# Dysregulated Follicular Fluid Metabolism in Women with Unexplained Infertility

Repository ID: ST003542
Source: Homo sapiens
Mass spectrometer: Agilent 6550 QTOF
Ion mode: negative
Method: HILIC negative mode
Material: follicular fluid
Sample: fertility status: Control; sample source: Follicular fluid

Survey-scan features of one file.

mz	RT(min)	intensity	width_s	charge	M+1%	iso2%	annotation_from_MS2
399.2182	11.69	3.0e3	76	1	33	-
564.3284	11.69	2.8e3	30	-	-	-
190.9943	11.69	1.3e3	6	-	-	-
254.9125	11.69	1.3e3	88	-	-	-
414.8439	11.71	1.6e3	76	-	-	-
291.0088	11.74	1.8e3	41	-	-	-
308.9959	11.74	1.7e3	56	-	-	-
373.0814	11.77	1.6e3	42	-	-	-
607.2640	11.77	1.3e3	68	-	-	-
497.1971	11.77	1.3e3	83	-	-	-
334.8778	11.79	2.0e3	135	-	-	-
166.9935	11.79	1.3e3	158	-	-	-
252.9955	11.81	2.0e3	45	-	-	-
226.9933	11.82	2.1e3	86	-	-	-
233.0062	11.84	3.0e3	22	-	-	-
363.1223	11.84	2.9e3	106	-	-	-
154.9912	11.84	1.7e3	115	-	-	-
182.9872	11.86	1.4e3	26	-	-	-
276.9903	11.89	1.9e3	78	-	-	-
265.1462	11.92	3.4e4	117	-	-	-
186.9966	11.92	1.7e3	72	-	-	-
258.9955	11.92	1.3e3	14	-	-	-
267.0066	11.96	1.3e3	16	-	-	-
480.3070	11.99	2.7e3	37	1	27	-
541.3309	12.02	2.7e3	35	-	-	-
309.1717	12.06	3.2e3	102	1	23	-
291.0822	12.09	2.0e3	155	-	-	-
540.3281	12.11	8.7e3	35	-	-	-
266.1490	12.11	4.8e3	108	-	-	-
110.9748	12.11	2.2e3	34	-	-	-
267.1433	12.11	2.1e3	60	1	18	-
399.2165	12.11	2.0e3	23	-	-	-
182.9892	12.13	1.5e3	11	-	-	-
208.9838	12.16	1.4e3	22	-	-	-
204.9890	12.18	3.7e3	75	1	11	-
169.8324	12.19	2.4e3	128	-	-	-
222.9936	12.25	1.5e3	40	-	-	-
276.9919	12.26	1.6e3	17	-	-	-
142.9916	12.26	1.5e3	115	-	-	-
224.9947	12.28	2.1e3	75	-	-	-
566.3441	12.28	1.3e3	36	1	33	-
162.9991	12.30	2.7e3	154	-	-	-
182.9893	12.30	1.7e3	7	-	-	-
333.0582	12.30	1.5e3	22	-	-	-
167.8350	12.35	1.8e3	108	-	-	-
199.0033	12.36	6.5e3	38	-	-	-
242.9879	12.36	1.9e3	25	-	-	-
267.0092	12.40	1.4e3	17	-	-	-
481.1277	12.44	2.2e3	30	-	-	-
252.9944	12.44	1.8e3	56	-	-	-
196.9933	12.44	1.4e3	9	-	-	-
383.1511	12.45	9.1e3	28	1	20	-
274.9940	12.45	1.6e3	35	-	-	-
284.9968	12.45	1.4e3	55	-	-	-
214.9946	12.47	2.2e3	49	-	-	-
246.9989	12.47	1.7e3	32	-	-	-
291.0082	12.49	1.4e3	13	-	-	-
373.0818	12.50	2.2e3	44	-	-	-
116.9943	12.52	2.8e3	120	-	-	-
164.9978	12.52	1.7e3	89	-	-	-
178.8839	12.52	1.3e3	35	-	-	-
216.9900	12.55	1.9e3	96	-	-	-
200.9970	12.57	1.4e3	18	-	-	-
120.9896	12.57	1.4e3	33	-	-	-
140.9939	12.59	1.6e3	93	-	-	-
208.9835	12.59	1.6e3	25	-	-	-
245.0436	12.59	1.4e3	28	-	-	-
196.8935	12.60	2.4e3	70	-	-	-
178.8136	12.64	2.9e3	26	-	-	-
176.8167	12.64	2.0e3	27	-	-	-
220.9838	12.64	1.8e3	63	-	-	-
202.9907	12.64	1.3e3	23	-	-	-
190.9957	12.66	2.0e3	78	-	-	-
182.9880	12.68	2.3e3	40	-	-	-
180.8112	12.68	1.4e3	33	-	-	-
128.9958	12.69	3.3e3	49	-	-	-
158.9865	12.69	3.0e3	23	-	-	-
178.9936	12.69	1.9e3	49	-	-	-
304.6780	12.76	6.3e3	23	-	-	-
153.8671	12.76	4.9e3	38	1	13	76
302.6803	12.76	4.4e3	25	-	-	-
306.6760	12.76	4.4e3	28	1	10	42
197.8062	12.80	1.9e4	12	-	-	-
367.1559	12.80	1.9e4	26	1	24	11
195.8095	12.80	1.5e4	12	-	-	-
199.8030	12.80	8.6e3	12	-	-	-
169.0118	12.80	7.2e3	55	1	10	-
214.7816	12.80	6.1e3	25	-	-	-
170.9867	12.80	5.6e3	30	-	-	-
216.7789	12.80	5.6e3	25	-	-	-
175.0400	12.80	3.9e3	172	-	-	-
465.1319	12.80	3.4e3	32	1	27	-
152.9945	12.80	3.0e3	49	-	-	-
218.7769	12.80	2.7e3	31	-	-	-
212.7842	12.80	2.7e3	27	-	-	-
201.8000	12.80	2.3e3	12	-	-	-
125.0232	12.80	2.2e3	35	-	-	-
258.7308	12.80	2.1e3	33	-	-	-
326.0284	12.80	2.0e3	84	-	-	-
262.7268	12.80	1.6e3	32	-	-	-
315.0097	12.80	1.3e3	36	-	-	-
264.9909	12.80	1.3e3	41	-	-	-
133.0127	12.87	1.0e4	137	-	-	-
147.0273	12.87	4.4e3	32	-	-	-
146.9867	12.87	3.4e3	27	-	-	-
239.0900	12.87	3.1e3	23	-	-	-
115.0021	12.87	2.8e3	230	-	-	-
260.7291	12.87	2.3e3	36	-	-	-
129.0177	12.87	1.8e3	40	-	-	-
125.0229	12.87	1.7e3	134	-	-	-
161.0452	12.87	1.4e3	23	-	-	-
202.9937	12.87	1.3e3	15	-	-	-
111.0071	12.93	1.1e4	23	1	10	-
311.2214	12.93	9.3e3	41	1	19	-
146.9879	12.93	2.7e3	25	-	-	-
267.0720	12.93	1.8e3	28	-	-	-
165.0189	12.93	1.3e3	30	-	-	-
195.1024	12.93	1.3e3	25	-	-	-
134.8933	12.98	1.0e4	25	-	-	-
178.8910	12.98	3.4e3	50	-	-	-
195.1002	12.98	1.4e3	26	-	-	-
236.9016	13.05	1.6e4	206	-	-	-
254.9116	13.05	6.6e3	206	-	-	-
136.8816	13.09	4.4e3	13	-	-	-
182.8234	13.09	2.3e3	30	-	-	-
373.0819	13.09	2.1e3	16	-	-	-
209.0299	13.09	1.3e3	27	-	-	-
180.8227	13.13	1.4e3	20	-	-	-
353.1577	13.13	1.3e3	33	-	-	-
176.9352	13.14	3.2e4	137	-	-	-
171.0023	13.14	4.0e3	13	-	-	-
365.2459	13.14	1.5e3	23	-	-	-
194.9451	13.20	1.6e4	121	-	-	-
126.0183	13.20	4.3e3	28	-	-	-
144.0292	13.20	3.1e3	28	-	-	-
158.9242	13.24	5.6e3	115	-	-	-
369.1699	13.30	3.8e3	49	-	-	-
334.8763	13.30	1.8e3	101	-	-	-
267.1213	13.31	3.9e3	47	1	20	-
385.1664	13.31	1.9e3	88	1	28	-
138.8737	13.36	4.2e3	46	-	-	-
198.9166	13.45	2.7e3	185	-	-	-
371.0968	13.49	2.1e3	156	1	22	-
259.0177	13.49	1.6e3	16	-	-	-
140.9750	13.52	1.6e3	130	-	-	-
145.0587	13.52	1.4e3	34	-	-	-
425.1975	13.56	2.7e3	41	-	-	-
223.1327	13.56	1.6e3	51	-	-	-
134.8661	13.64	4.6e3	28	-	-	-
136.8852	13.71	4.5e3	34	-	-	-
142.9720	13.71	1.7e3	135	-	-	-
216.9265	13.83	4.7e3	158	-	-	-
127.0388	13.83	4.1e3	28	-	-	-
395.1279	13.83	3.3e3	113	1	20	-
202.0701	13.83	2.3e3	25	-	-	-
353.0467	13.88	9.6e3	53	-	-	-
154.9274	13.90	1.0e4	188	-	-	-
130.0494	13.90	3.3e3	228	-	-	-
136.9163	13.90	1.6e3	191	-	-	-
114.0183	13.90	1.5e3	231	-	-	-
453.0725	13.94	2.2e3	189	-	-	-
252.9985	13.94	1.6e3	74	-	-	-
235.0371	13.94	1.5e3	23	-	-	-
299.1492	14.00	2.0e3	93	1	24	-
354.0501	14.04	2.4e3	58	-	-	-
324.0693	14.04	1.3e3	32	-	-	-
343.9931	14.08	1.7e4	204	1	16	-
448.3048	14.08	1.3e4	74	-	-	-
132.9449	14.08	2.2e3	142	-	-	-
297.1514	14.10	2.8e4	117	-	-	-
296.8677	14.10	2.4e3	193	-	-	-
267.0662	14.20	1.3e3	21	-	-	-
190.0146	14.20	1.3e3	145	-	-	-
229.0519	14.23	4.6e3	51	-	-	-
134.8667	14.23	4.5e3	26	-	-	-
546.2807	14.28	1.3e3	71	1	42	-
174.0394	14.30	3.1e4	223	-	-	-
449.3078	14.30	3.6e3	71	-	-	-
395.1881	14.30	1.7e3	44	-	-	-
245.0902	14.30	1.5e3	15	-	-	-
511.1756	14.30	1.5e3	40	1	28	-
413.1978	14.33	6.1e3	38	1	27	14
298.1543	14.33	5.3e3	119	-	-	-
643.2401	14.33	1.6e3	193	-	-	-
409.1431	14.39	3.6e3	146	1	28	13
165.0180	14.39	1.6e3	204	-	-	-
341.9984	14.39	1.4e3	184	-	-	-
134.0601	14.44	6.8e3	35	1	12	-
100.0037	14.44	1.4e3	41	-	-	-
178.0497	14.49	6.2e4	35	1	9	2	C9H8NO3-
194.0443	14.49	3.9e3	38	-	-	-
365.2658	14.49	2.6e3	135	1	32	-
215.0319	14.49	2.5e3	32	-	-	-
353.1988	14.49	1.5e3	131	-	-	-
163.0234	14.62	1.4e3	23	-	-	-
291.0278	14.67	6.8e3	204	-	-	-
215.0569	14.67	2.6e3	67	-	-	-
110.9773	14.67	1.4e3	40	-	-	-
196.0256	14.71	2.0e3	26	-	-	-
196.0278	14.77	2.3e3	27	-	-	-
